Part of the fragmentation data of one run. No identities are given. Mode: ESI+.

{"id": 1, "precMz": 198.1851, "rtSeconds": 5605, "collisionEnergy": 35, "msms": {"96.989": 9999, "82.960": 8666, "95.039": 5873, "107.042": 5722, "81.019": 5414, "93.023": 4802, "120.977": 4751, "181.173": 4443, "69.022": 4314, "111.022": 3667, "100.056": 3576, "114.131": 3274, "180.037": 3005, "66.886": 2863, "128.118": 2800, "78.939": 1866, "135.129": 1820, "86.003": 1734, "156.108": 1549, "124.975": 1545, "72.041": 1539, "109.026": 1483, "71.016": 1440, "124.099": 1005, "157.036": 895, "139.105": 868, "85.001": 773, "123.107": 750, "170.002": 698, "81.993": 657, "98.982": 570, "141.955": 554, "95.965": 505, "183.183": 450, "154.170": 363, "140.091": 316}}

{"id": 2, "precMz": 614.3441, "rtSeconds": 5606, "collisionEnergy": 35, "msms": {"597.424": 9999, "227.285": 9530, "596.614": 4399, "595.557": 4240, "567.584": 2015, "568.502": 1980, "579.540": 1548, "569.764": 1531, "555.141": 1116, "571.455": 1092, "359.222": 1017, "309.309": 884, "519.547": 866, "583.300": 785, "374.342": 758, "577.776": 740, "526.875": 674, "447.362": 621, "345.113": 617, "553.447": 611, "414.975": 592, "426.331": 572, "213.050": 560, "464.486": 551, "525.523": 551, "358.335": 545, "551.336": 516, "331.173": 480, "557.534": 479, "493.449": 466, "367.289": 459, "509.593": 458, "582.307": 457, "311.311": 452, "472.657": 405, "351.339": 402}}

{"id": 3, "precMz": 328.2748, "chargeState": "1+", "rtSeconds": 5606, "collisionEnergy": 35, "msms": {"310.260": 9999, "309.270": 4672, "129.013": 626, "213.048": 559, "249.311": 525, "282.237": 513, "250.247": 493, "227.084": 482, "214.080": 481, "228.121": 428, "143.026": 418, "111.125": 377, "199.109": 272, "155.102": 232, "169.131": 212, "129.969": 208, "96.958": 206, "145.115": 204, "141.154": 197, "300.295": 192, "170.113": 189, "200.189": 187, "143.985": 186, "225.232": 185, "281.163": 182, "299.315": 182, "108.966": 175, "183.219": 161, "131.030": 160, "157.050": 157, "95.015": 154, "241.173": 144, "268.269": 144, "123.988": 142, "123.029": 137, "115.054": 135}}

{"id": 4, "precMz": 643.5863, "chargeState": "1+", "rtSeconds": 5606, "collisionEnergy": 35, "msms": {"625.441": 9999, "626.491": 7070, "624.485": 6757, "556.339": 3669, "607.562": 2993, "601.967": 2727, "335.374": 2551, "569.349": 2527, "583.602": 2391, "287.121": 2134, "389.289": 2132, "559.444": 1875, "597.675": 1813, "374.357": 1774, "403.293": 1694, "611.343": 1621, "555.343": 1570, "578.917": 1546, "359.409": 1429, "372.197": 1395, "510.768": 1363, "525.566": 1345, "530.702": 1249, "511.588": 1233, "614.406": 1231, "515.205": 1137, "281.173": 1135, "633.776": 1127, "470.297": 1106, "602.621": 1106, "272.819": 1069, "605.172": 1050, "522.864": 996, "552.662": 975, "371.356": 918, "452.937": 882}}

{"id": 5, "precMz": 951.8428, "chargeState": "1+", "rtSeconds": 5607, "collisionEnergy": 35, "msms": {"935.781": 9999, "936.935": 5078, "697.648": 3100, "698.820": 1827, "701.564": 975, "431.211": 807, "906.406": 625, "821.964": 431, "683.015": 370, "683.694": 334, "880.535": 332, "768.838": 318, "893.154": 305, "447.313": 301, "806.603": 291, "898.850": 266, "266.990": 233, "934.522": 206, "671.480": 205, "865.313": 203, "536.575": 198, "914.231": 194, "864.649": 188, "702.661": 178, "669.792": 176, "909.430": 171, "433.433": 161, "910.773": 158, "872.495": 152, "515.138": 152, "592.785": 148, "696.542": 148, "895.219": 139, "412.425": 137, "579.436": 135, "477.440": 131}}

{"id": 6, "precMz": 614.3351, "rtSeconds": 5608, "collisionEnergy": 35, "msms": {"227.188": 9999, "597.367": 5434, "596.389": 4563, "595.507": 2768, "567.592": 1102, "565.477": 770, "539.568": 715, "554.372": 563, "308.914": 548, "421.465": 514, "577.420": 423, "604.301": 420, "571.399": 413, "572.765": 395, "293.325": 395, "398.142": 388, "578.465": 388, "497.529": 387, "556.699": 384, "568.490": 378, "331.298": 368, "423.443": 354, "555.307": 348, "295.137": 336, "455.508": 324, "472.401": 320, "564.453": 314, "553.354": 313, "547.220": 303, "561.330": 289, "502.691": 286, "359.050": 281, "175.144": 280, "279.282": 279, "311.159": 272, "221.069": 266}}

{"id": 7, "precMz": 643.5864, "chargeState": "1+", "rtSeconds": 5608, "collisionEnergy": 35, "msms": {"625.389": 9999, "597.192": 7709, "585.657": 5766, "227.256": 4787, "602.174": 4301, "624.595": 4194, "626.346": 4179, "390.315": 3444, "497.360": 2929, "509.665": 2600, "619.846": 2185, "515.290": 2073, "485.386": 2068, "385.296": 1869, "271.164": 1842, "583.875": 1806, "283.190": 1764, "525.695": 1721, "598.105": 1593, "607.440": 1551, "567.739": 1351, "438.654": 1241, "437.497": 1203, "316.233": 1152, "614.578": 1119, "366.110": 1100, "598.727": 1088, "445.979": 1070, "392.172": 1064, "424.296": 1055, "480.721": 1019, "373.089": 1016, "523.448": 1015, "569.581": 1014, "386.659": 953, "458.247": 935}}

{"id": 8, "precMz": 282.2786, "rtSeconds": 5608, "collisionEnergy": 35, "msms": {"265.268": 9999, "247.226": 9447, "163.139": 1127, "149.124": 1070, "266.092": 845, "95.074": 829, "135.116": 789, "137.083": 732, "226.254": 725, "151.042": 720, "198.197": 614, "184.191": 602, "177.157": 593, "241.003": 536, "212.267": 524, "246.296": 522, "121.041": 501, "123.069": 471, "191.050": 461, "170.087": 443, "156.110": 440, "109.137": 436, "167.137": 431, "114.107": 410, "153.116": 370, "111.031": 369, "96.937": 368, "165.203": 295, "128.031": 280, "267.124": 245, "124.977": 244, "236.195": 214, "205.244": 213, "209.095": 200, "193.039": 177, "223.265": 159}}

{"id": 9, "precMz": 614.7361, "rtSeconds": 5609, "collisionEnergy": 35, "msms": {"597.377": 9999, "227.287": 9184, "596.572": 3252, "590.904": 732, "415.474": 704, "569.603": 671, "568.704": 607, "570.690": 489, "493.293": 477, "553.201": 470, "571.671": 442, "575.852": 429, "460.663": 422, "372.302": 420, "500.454": 419, "358.437": 410, "408.315": 394, "431.357": 391, "558.381": 368, "501.670": 361, "425.663": 318, "586.580": 310, "572.918": 307, "567.451": 303, "387.301": 301, "433.058": 301, "429.340": 297, "565.411": 296, "557.633": 286, "385.304": 280, "515.402": 280, "600.149": 278, "534.521": 274, "303.281": 271, "428.349": 270, "555.329": 247}}

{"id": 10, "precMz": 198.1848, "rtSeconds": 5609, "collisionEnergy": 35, "msms": {"82.962": 9999, "97.045": 9252, "95.072": 5961, "121.045": 5732, "106.981": 5478, "81.013": 5190, "69.005": 4348, "92.937": 3750, "100.043": 3718, "180.107": 3554, "110.922": 3484, "114.045": 3469, "163.150": 3398, "181.067": 3393, "128.142": 2859, "124.993": 2053, "86.034": 1985, "79.010": 1977, "71.998": 1687, "109.092": 1559, "135.059": 1505, "123.017": 1367, "139.072": 1339, "66.980": 1334, "142.129": 1300, "84.999": 1251, "123.943": 966, "157.064": 944, "70.948": 581, "90.923": 450, "138.017": 447, "183.127": 400, "153.829": 335, "59.043": 308, "140.174": 302, "105.112": 286}}

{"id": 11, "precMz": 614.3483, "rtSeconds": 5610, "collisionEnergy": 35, "msms": {"227.205": 9999, "596.582": 6025, "597.517": 5219, "595.528": 2038, "510.206": 1290, "553.321": 1177, "568.479": 1089, "578.346": 962, "479.096": 937, "525.787": 797, "567.650": 730, "513.367": 724, "297.199": 693, "359.298": 674, "555.022": 597, "573.473": 540, "500.692": 501, "351.018": 500, "525.050": 484, "380.927": 453, "509.289": 452, "323.203": 435, "543.925": 418, "560.303": 417, "271.324": 414, "577.169": 392, "453.928": 373, "267.229": 340, "539.405": 337, "246.116": 334, "261.317": 334, "485.524": 330, "558.151": 326, "434.249": 319, "547.142": 297, "333.063": 293}}

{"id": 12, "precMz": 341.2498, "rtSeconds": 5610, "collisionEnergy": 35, "msms": {"323.248": 9999, "247.252": 688, "305.373": 587, "324.986": 569, "173.106": 548, "299.332": 427, "143.028": 414, "169.136": 391, "135.099": 353, "121.104": 319, "159.078": 295, "295.173": 292, "300.093": 268, "149.084": 262, "106.997": 262, "187.059": 253, "157.093": 246, "109.020": 236, "229.038": 199, "160.967": 195, "175.024": 176, "130.949": 173, "297.145": 171, "211.023": 167, "241.018": 139, "209.132": 136, "223.034": 132, "171.195": 123, "123.032": 122, "154.993": 121, "105.069": 121, "177.137": 117, "233.235": 116, "269.149": 111, "281.307": 111, "193.220": 105}}

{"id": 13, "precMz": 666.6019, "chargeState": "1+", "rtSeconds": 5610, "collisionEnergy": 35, "msms": {"649.738": 9999, "649.005": 7944, "607.622": 1897, "650.635": 1800, "403.456": 1788, "465.420": 1550, "576.187": 1450, "309.370": 1434, "493.668": 1373, "609.644": 1345, "631.388": 1220, "658.652": 1205, "267.314": 1200, "415.383": 1167, "630.172": 1156, "533.684": 1083, "646.787": 1083, "605.597": 1057, "457.306": 1052, "389.274": 964, "563.533": 931, "397.856": 912, "510.466": 892, "539.590": 826, "387.388": 810, "381.312": 806, "467.451": 800, "609.041": 796, "417.370": 793, "383.311": 780, "579.548": 777, "435.358": 718, "385.454": 703, "625.944": 702, "541.367": 686, "623.940": 667}}

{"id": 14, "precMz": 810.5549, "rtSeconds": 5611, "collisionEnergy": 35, "msms": {"793.270": 9999, "765.672": 1338, "751.856": 1188, "764.341": 1183, "792.080": 1092, "291.310": 933, "487.490": 926, "353.289": 730, "395.723": 684, "653.494": 673, "599.219": 658, "315.269": 630, "705.028": 627, "423.181": 572, "513.227": 568, "441.504": 560, "667.045": 538, "500.047": 476, "564.206": 471, "279.267": 469, "720.945": 468, "254.920": 466, "593.333": 461, "483.472": 442, "626.004": 436, "660.067": 406, "468.360": 402, "793.931": 390, "447.889": 371, "396.895": 355, "780.547": 353, "464.446": 338, "614.797": 337, "790.000": 333, "673.717": 329, "334.258": 320}}

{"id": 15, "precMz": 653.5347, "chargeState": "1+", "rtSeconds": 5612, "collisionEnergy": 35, "msms": {"635.681": 9999, "634.716": 1049, "389.393": 815, "403.290": 598, "595.332": 512, "443.465": 436, "401.305": 377, "323.400": 359, "406.977": 346, "537.335": 319, "599.368": 263, "607.633": 233, "596.656": 230, "491.713": 223, "409.389": 219, "593.531": 211, "575.903": 197, "621.526": 188, "371.224": 185, "471.446": 182, "387.194": 158, "313.019": 156, "636.775": 147, "369.368": 145, "326.796": 136, "555.741": 134, "395.400": 134, "557.724": 131, "425.502": 131, "536.032": 123, "215.060": 123, "351.426": 114, "463.275": 112, "467.482": 109, "551.461": 108, "577.757": 108}}

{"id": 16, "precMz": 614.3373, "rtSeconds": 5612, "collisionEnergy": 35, "msms": {"227.191": 9999, "597.200": 8305, "596.222": 4890, "567.545": 2922, "595.513": 2529, "547.439": 1061, "553.188": 1027, "578.884": 899, "577.991": 859, "569.477": 779, "343.120": 757, "271.269": 684, "568.720": 635, "590.821": 620, "412.052": 560, "327.271": 520, "422.302": 514, "307.359": 510, "548.750": 507, "431.423": 507, "375.274": 504, "287.164": 497, "395.287": 496, "573.255": 479, "264.990": 474, "525.530": 463, "409.327": 451, "325.402": 449, "565.502": 433, "329.302": 431, "331.280": 406, "484.329": 393, "296.750": 383, "364.365": 372, "443.263": 367, "365.281": 367}}

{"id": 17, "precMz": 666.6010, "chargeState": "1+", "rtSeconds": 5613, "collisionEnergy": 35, "msms": {"649.754": 9999, "648.851": 5170, "439.348": 2995, "607.405": 2189, "631.594": 1814, "623.685": 1714, "414.363": 1450, "620.883": 1440, "579.435": 1412, "443.257": 1352, "650.820": 1324, "415.483": 1304, "353.313": 1134, "637.495": 1072, "519.661": 986, "406.954": 942, "476.887": 904, "341.307": 896, "479.654": 882, "447.484": 854, "385.175": 847, "279.195": 804, "593.465": 792, "319.877": 785, "379.408": 752, "622.256": 734, "537.597": 711, "338.785": 705, "387.282": 669, "563.210": 643, "435.414": 640, "503.276": 614, "566.594": 612, "337.307": 606, "214.137": 595, "432.005": 593}}

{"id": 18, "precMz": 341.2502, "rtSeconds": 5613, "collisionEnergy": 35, "msms": {"323.221": 9999, "247.302": 1056, "173.027": 816, "121.010": 575, "305.298": 527, "143.019": 421, "135.089": 410, "187.118": 393, "159.046": 393, "295.079": 382, "109.110": 378, "211.169": 323, "325.111": 298, "168.998": 280, "149.094": 279, "196.882": 247, "281.308": 246, "107.089": 240, "163.041": 239, "324.186": 229, "245.277": 225, "313.218": 223, "160.971": 204, "241.060": 203, "312.330": 184, "183.033": 184, "156.964": 180, "283.038": 180, "165.003": 180, "253.264": 175, "123.073": 169, "205.070": 167, "116.993": 167, "266.966": 161, "137.155": 151, "285.271": 147}}

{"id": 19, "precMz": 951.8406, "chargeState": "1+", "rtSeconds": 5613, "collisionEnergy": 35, "msms": {"935.733": 9999, "697.792": 2697, "936.631": 1564, "431.281": 1232, "933.803": 1039, "934.805": 742, "755.655": 610, "683.672": 601, "705.657": 577, "449.008": 548, "906.006": 528, "335.233": 509, "928.670": 470, "524.648": 410, "795.554": 397, "887.727": 397, "917.466": 388, "433.426": 377, "921.960": 354, "525.781": 330, "835.612": 311, "559.576": 307, "488.231": 302, "309.249": 293, "505.397": 282, "796.446": 280, "427.897": 269, "446.833": 255, "864.008": 246, "807.146": 242, "890.755": 238, "401.664": 225, "665.458": 220, "906.691": 218, "932.268": 208, "679.623": 199}}

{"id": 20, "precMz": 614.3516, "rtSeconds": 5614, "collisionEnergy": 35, "msms": {"227.223": 9999, "596.510": 6728, "597.300": 6215, "567.512": 3542, "595.588": 3454, "569.640": 1204, "425.346": 1149, "553.092": 895, "509.960": 828, "393.448": 826, "525.541": 818, "578.566": 760, "237.198": 730, "565.222": 724, "541.975": 690, "583.370": 661, "455.266": 641, "526.757": 613, "340.767": 594, "223.050": 585, "453.426": 545, "426.181": 541, "550.565": 521, "512.426": 498, "573.086": 478, "479.404": 478, "367.236": 472, "605.097": 468, "551.469": 468, "579.257": 453, "549.787": 447, "586.827": 430, "397.864": 427, "381.095": 425, "515.803": 406, "575.534": 402}}

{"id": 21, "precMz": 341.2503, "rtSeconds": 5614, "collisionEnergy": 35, "msms": {"323.275": 9999, "173.106": 821, "247.243": 742, "143.028": 619, "305.299": 532, "135.087": 464, "322.131": 450, "159.078": 416, "169.075": 404, "121.013": 390, "123.063": 338, "109.011": 337, "149.108": 319, "245.175": 319, "251.301": 292, "157.011": 248, "146.880": 235, "313.257": 206, "297.286": 199, "295.200": 197, "131.054": 189, "107.056": 185, "183.003": 181, "128.914": 180, "269.322": 179, "163.077": 176, "155.052": 171, "187.121": 168, "271.217": 156, "136.982": 151, "267.203": 141, "177.022": 129, "235.072": 124, "117.055": 124, "197.174": 123, "171.074": 123}}

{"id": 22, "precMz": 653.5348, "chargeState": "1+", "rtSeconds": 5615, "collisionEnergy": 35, "msms": {"635.635": 9999, "634.887": 1151, "403.373": 730, "595.417": 561, "401.371": 457, "383.414": 429, "387.192": 399, "443.516": 366, "636.595": 321, "599.668": 316, "551.363": 293, "371.268": 260, "593.321": 252, "612.985": 240, "609.632": 236, "449.341": 236, "425.360": 227, "305.272": 204, "607.432": 204, "309.326": 182, "289.217": 170, "611.603": 169, "235.118": 167, "326.320": 164, "399.374": 160, "573.480": 156, "625.677": 151, "541.585": 147, "585.758": 147, "533.517": 147, "608.178": 146, "528.727": 141, "483.565": 138, "539.279": 138, "621.399": 130, "626.777": 130}}

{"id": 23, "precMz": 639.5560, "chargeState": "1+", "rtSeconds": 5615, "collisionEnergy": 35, "msms": {"621.542": 9999, "389.339": 9975, "406.798": 7270, "622.554": 6201, "390.435": 5063, "387.169": 3930, "611.674": 3921, "371.311": 3344, "408.083": 2405, "388.317": 2184, "623.543": 2092, "612.597": 1952, "369.374": 1697, "219.127": 1196, "368.773": 1129, "584.758": 1039, "603.991": 1009, "553.337": 832, "319.346": 788, "405.237": 771, "426.483": 764, "370.267": 757, "407.452": 704, "301.313": 699, "583.563": 656, "205.062": 641, "457.500": 600, "596.652": 600, "604.939": 598, "229.091": 547, "437.381": 545, "599.077": 542, "605.749": 532, "400.402": 521, "283.243": 515, "430.154": 491}}

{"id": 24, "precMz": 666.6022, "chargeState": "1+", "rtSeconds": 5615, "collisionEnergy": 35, "msms": {"649.313": 9999, "650.026": 5097, "607.117": 1516, "336.399": 1241, "596.132": 1168, "607.727": 1089, "636.971": 1067, "621.881": 1021, "639.308": 965, "415.398": 935, "644.123": 935, "493.419": 915, "525.688": 881, "579.327": 790, "383.148": 789, "519.475": 781, "618.823": 751, "298.224": 749, "337.213": 692, "650.833": 641, "495.389": 618, "349.293": 612, "466.508": 592, "481.492": 580, "309.352": 578, "609.459": 571, "387.329": 562, "407.021": 558, "451.536": 529, "640.746": 507, "270.266": 506, "633.865": 503, "195.967": 501, "219.046": 493, "608.362": 487, "509.362": 479}}

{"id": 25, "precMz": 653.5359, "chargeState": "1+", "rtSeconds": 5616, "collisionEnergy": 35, "msms": {"635.638": 9999, "634.849": 1981, "389.482": 646, "387.332": 545, "443.449": 502, "407.200": 400, "247.284": 348, "551.452": 334, "382.837": 294, "385.207": 294, "401.403": 288, "496.469": 282, "636.548": 277, "471.472": 270, "593.746": 267, "419.651": 249, "425.233": 233, "607.544": 231, "445.301": 228, "402.975": 226, "413.267": 225, "596.474": 225, "549.479": 222, "599.729": 216, "383.713": 213, "235.267": 204, "617.679": 197, "509.845": 192, "467.346": 188, "324.882": 177, "373.414": 167, "580.566": 160, "241.153": 159, "428.481": 156, "435.278": 156, "595.560": 154}}

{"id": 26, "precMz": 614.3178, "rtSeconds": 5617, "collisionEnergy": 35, "msms": {"597.288": 9999, "227.262": 8803, "595.565": 5742, "596.439": 4594, "567.604": 4397, "573.014": 2015, "568.724": 1694, "541.433": 1379, "479.225": 1236, "565.449": 1221, "499.382": 1166, "553.887": 1026, "557.478": 1011, "526.529": 983, "365.387": 895, "555.814": 872, "524.728": 847, "351.332": 706, "424.748": 686, "270.324": 684, "582.459": 651, "423.448": 638, "306.982": 636, "577.698": 631, "297.164": 630, "551.228": 589, "382.232": 572, "383.371": 557, "269.182": 547, "520.216": 535, "265.301": 527, "500.685": 515, "483.417": 511, "239.044": 487, "465.290": 483, "554.582": 476}}

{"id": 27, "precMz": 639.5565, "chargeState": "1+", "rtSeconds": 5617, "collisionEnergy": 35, "msms": {"389.266": 9999, "621.547": 6240, "406.856": 6122, "622.575": 6088, "387.231": 3098, "390.403": 2832, "611.497": 2705, "371.359": 2135, "612.552": 1645, "408.045": 1545, "388.153": 1293, "623.658": 1160, "249.184": 1122, "369.304": 1028, "595.531": 1028, "429.487": 893, "372.844": 874, "204.929": 835, "370.321": 762, "191.034": 745, "247.132": 740, "579.148": 708, "405.100": 691, "593.324": 662, "585.443": 662, "319.267": 648, "583.575": 637, "598.908": 619, "359.166": 608, "233.223": 551, "430.147": 549, "431.066": 534, "594.448": 533, "274.826": 514, "285.219": 504, "270.014": 489}}

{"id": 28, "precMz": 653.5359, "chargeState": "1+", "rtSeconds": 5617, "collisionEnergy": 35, "msms": {"635.637": 9999, "636.660": 7035, "599.539": 581, "387.351": 446, "389.346": 444, "637.475": 444, "443.531": 441, "439.497": 418, "622.735": 337, "403.410": 328, "425.310": 327, "536.834": 326, "407.130": 325, "600.401": 290, "609.418": 256, "341.415": 253, "608.656": 251, "327.374": 247, "429.081": 240, "463.391": 238, "468.737": 236, "494.574": 233, "513.253": 223, "432.299": 216, "383.153": 205, "372.424": 204, "551.603": 200, "313.133": 188, "590.481": 184, "418.860": 182, "587.314": 177, "525.386": 174, "371.343": 167, "405.912": 156, "251.001": 140, "576.308": 139}}

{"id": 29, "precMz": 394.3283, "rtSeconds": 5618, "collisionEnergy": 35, "msms": {"348.353": 9999, "376.343": 8373, "377.366": 2617, "302.290": 1889, "352.797": 1157, "344.418": 987, "304.270": 832, "350.096": 750, "236.252": 679, "358.389": 668, "312.365": 619, "154.933": 579, "336.241": 575, "237.019": 561, "332.411": 552, "316.237": 498, "245.157": 475, "277.071": 461, "299.277": 454, "152.095": 444, "123.070": 442, "333.939": 418, "359.229": 390, "327.163": 386, "180.788": 373, "296.052": 368, "295.157": 358, "254.015": 351, "290.288": 350, "230.056": 341, "331.380": 303, "300.219": 297, "366.452": 294, "149.959": 288, "279.336": 285, "384.403": 285}}

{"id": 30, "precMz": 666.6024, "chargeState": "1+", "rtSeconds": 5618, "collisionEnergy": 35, "msms": {"648.524": 9999, "649.661": 2785, "610.732": 1595, "455.324": 1223, "399.873": 1110, "337.324": 1048, "599.297": 1048, "606.446": 1010, "296.352": 889, "397.470": 817, "336.359": 799, "642.649": 780, "440.314": 688, "594.526": 643, "495.992": 614, "608.484": 590, "456.432": 584, "313.389": 574, "529.863": 554, "447.892": 541, "499.374": 534, "319.305": 528, "629.829": 473, "620.670": 456, "637.129": 448, "548.603": 440, "519.633": 435, "634.583": 421, "430.464": 370, "638.975": 364, "565.090": 336, "418.921": 332, "240.795": 328, "524.444": 307, "494.380": 303, "324.806": 297}}

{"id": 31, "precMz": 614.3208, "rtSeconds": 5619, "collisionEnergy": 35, "msms": {"227.170": 9999, "595.763": 6616, "597.408": 5624, "596.631": 4074, "567.791": 2468, "568.686": 1686, "509.523": 1278, "479.427": 1019, "565.268": 1004, "271.275": 961, "578.502": 785, "407.220": 742, "551.119": 720, "411.487": 718, "419.129": 663, "361.411": 641, "594.759": 607, "553.583": 605, "438.825": 601, "510.476": 597, "582.666": 594, "599.893": 577, "555.619": 533, "423.384": 529, "311.254": 520, "383.368": 516, "327.249": 509, "221.082": 498, "577.640": 491, "519.583": 481, "330.874": 479, "523.547": 463, "345.333": 438, "475.399": 438, "483.342": 431, "307.236": 426}}

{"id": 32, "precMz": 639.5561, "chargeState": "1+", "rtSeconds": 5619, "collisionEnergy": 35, "msms": {"389.230": 9999, "621.614": 7270, "406.907": 5908, "387.256": 5092, "622.643": 4318, "390.260": 2561, "611.500": 2220, "371.201": 1979, "369.380": 1898, "407.939": 1578, "612.446": 1131, "205.128": 1023, "595.493": 929, "623.631": 860, "397.419": 768, "429.880": 610, "599.125": 578, "553.551": 551, "594.164": 530, "219.044": 482, "249.228": 423, "587.185": 413, "243.249": 413, "632.157": 413, "591.523": 406, "319.268": 405, "499.846": 398, "513.373": 381, "467.365": 366, "332.191": 357, "508.605": 348, "341.324": 341, "481.385": 337, "523.260": 335, "447.477": 319, "192.085": 317}}

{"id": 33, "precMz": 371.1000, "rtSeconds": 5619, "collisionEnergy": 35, "msms": {"355.144": 9999, "352.323": 2378, "353.394": 1837, "327.296": 277, "296.308": 225, "335.143": 180, "132.925": 154, "277.230": 151, "279.071": 146, "310.282": 139, "326.398": 136, "334.198": 132, "147.063": 132, "339.248": 126, "298.228": 122, "259.235": 118, "118.005": 114, "362.367": 111, "224.918": 104, "294.164": 101}}

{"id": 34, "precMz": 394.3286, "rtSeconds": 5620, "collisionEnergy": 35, "msms": {"376.327": 9999, "348.260": 9267, "377.226": 3100, "353.183": 2075, "349.105": 1096, "340.227": 1069, "365.762": 760, "280.245": 720, "385.104": 619, "317.299": 585, "294.205": 574, "350.246": 533, "251.218": 501, "332.376": 491, "323.230": 456, "338.393": 443, "344.888": 440, "331.187": 435, "123.042": 435, "341.415": 392, "160.884": 357, "240.160": 349, "226.209": 319, "369.235": 308, "282.280": 306, "320.150": 298, "306.177": 285, "307.181": 265, "359.368": 254, "252.291": 252, "375.182": 248, "295.796": 248, "337.152": 246, "211.164": 232, "234.199": 231, "165.039": 231}}

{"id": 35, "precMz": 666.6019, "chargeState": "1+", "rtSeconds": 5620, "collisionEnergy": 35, "msms": {"648.634": 9999, "649.555": 4133, "647.803": 3676, "622.470": 2690, "629.935": 1783, "580.355": 1105, "639.470": 1071, "631.378": 1027, "294.045": 1021, "621.062": 953, "309.303": 888, "578.510": 856, "522.987": 853, "606.491": 842, "571.672": 833, "566.464": 826, "613.397": 763, "588.677": 762, "553.317": 739, "243.211": 734, "397.189": 726, "420.517": 726, "428.398": 723, "343.307": 707, "547.154": 703, "414.685": 657, "650.928": 639, "372.313": 605, "301.230": 599, "396.282": 558, "524.723": 533, "494.150": 531, "592.212": 507, "635.490": 500, "304.221": 498, "541.731": 484}}

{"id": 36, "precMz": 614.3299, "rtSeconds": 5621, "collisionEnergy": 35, "msms": {"227.152": 9999, "597.490": 8695, "595.563": 7245, "567.494": 6782, "596.396": 6518, "577.993": 2553, "553.407": 2209, "447.304": 1766, "509.434": 1761, "568.632": 1738, "551.564": 1676, "321.037": 1455, "324.801": 1437, "541.526": 1346, "555.424": 1330, "591.235": 1276, "539.405": 1196, "343.655": 1176, "443.220": 1168, "364.022": 1054, "585.707": 1047, "583.329": 1029, "367.447": 1009, "440.537": 984, "455.415": 961, "465.331": 956, "191.145": 951, "525.437": 923, "295.217": 908, "359.104": 873, "441.420": 843, "363.025": 840, "381.359": 811, "263.018": 803, "573.433": 792, "249.010": 784}}

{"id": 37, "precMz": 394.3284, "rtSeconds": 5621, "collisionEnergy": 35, "msms": {"348.329": 9999, "376.370": 4677, "377.409": 1789, "353.219": 1186, "366.174": 665, "227.183": 560, "145.132": 536, "359.203": 534, "323.082": 480, "307.056": 461, "317.123": 402, "301.763": 348, "336.282": 342, "332.100": 333, "375.270": 320, "356.246": 320, "137.056": 320, "334.304": 319, "363.143": 300, "217.255": 299, "351.859": 298, "237.220": 296, "149.072": 291, "169.167": 261, "212.202": 259, "175.228": 251, "209.105": 238, "380.452": 235, "253.278": 230, "221.025": 204, "379.166": 204, "362.395": 193, "335.219": 190, "168.146": 186, "338.663": 185, "191.972": 177}}

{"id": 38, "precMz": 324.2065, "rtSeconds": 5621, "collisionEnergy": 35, "msms": {"268.145": 9999, "212.169": 305}}

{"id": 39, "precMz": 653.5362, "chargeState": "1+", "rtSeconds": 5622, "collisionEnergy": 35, "msms": {"635.655": 9999, "636.570": 7919, "401.237": 918, "386.976": 832, "403.378": 774, "265.313": 633, "596.898": 602, "637.435": 599, "389.462": 592, "599.624": 566, "595.841": 498, "610.508": 389, "555.909": 373, "634.899": 367, "323.941": 347, "402.439": 311, "324.655": 296, "608.369": 281, "390.229": 280, "443.210": 274, "283.271": 271, "485.438": 269, "407.051": 252, "425.274": 252, "622.758": 243, "359.264": 233, "383.294": 230, "613.600": 229, "600.856": 217, "526.242": 217, "369.381": 186, "528.569": 182, "609.348": 178, "471.563": 168, "377.234": 162, "540.978": 158}}

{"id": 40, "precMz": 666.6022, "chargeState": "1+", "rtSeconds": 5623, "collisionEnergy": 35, "msms": {"648.606": 9999, "649.565": 1891, "643.350": 1356, "568.356": 1344, "559.728": 1300, "623.350": 1297, "603.444": 1075, "549.175": 1072, "468.249": 804, "469.437": 799, "414.173": 728, "604.727": 728, "647.393": 690, "415.195": 664, "396.356": 652, "562.490": 649, "309.281": 606, "630.826": 604, "635.156": 593, "500.390": 526, "482.177": 522, "609.684": 485, "440.764": 469, "622.595": 460, "547.640": 459, "606.694": 451, "347.410": 442, "337.269": 425, "624.916": 418, "533.967": 370, "349.241": 363, "406.815": 361, "477.386": 356, "463.431": 342, "231.218": 339, "556.391": 325}}

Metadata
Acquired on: LTQ-FT (Thermo Fisher Scientific)
Sample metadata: blank or medium control
Project: LC-MS analysis of parsley
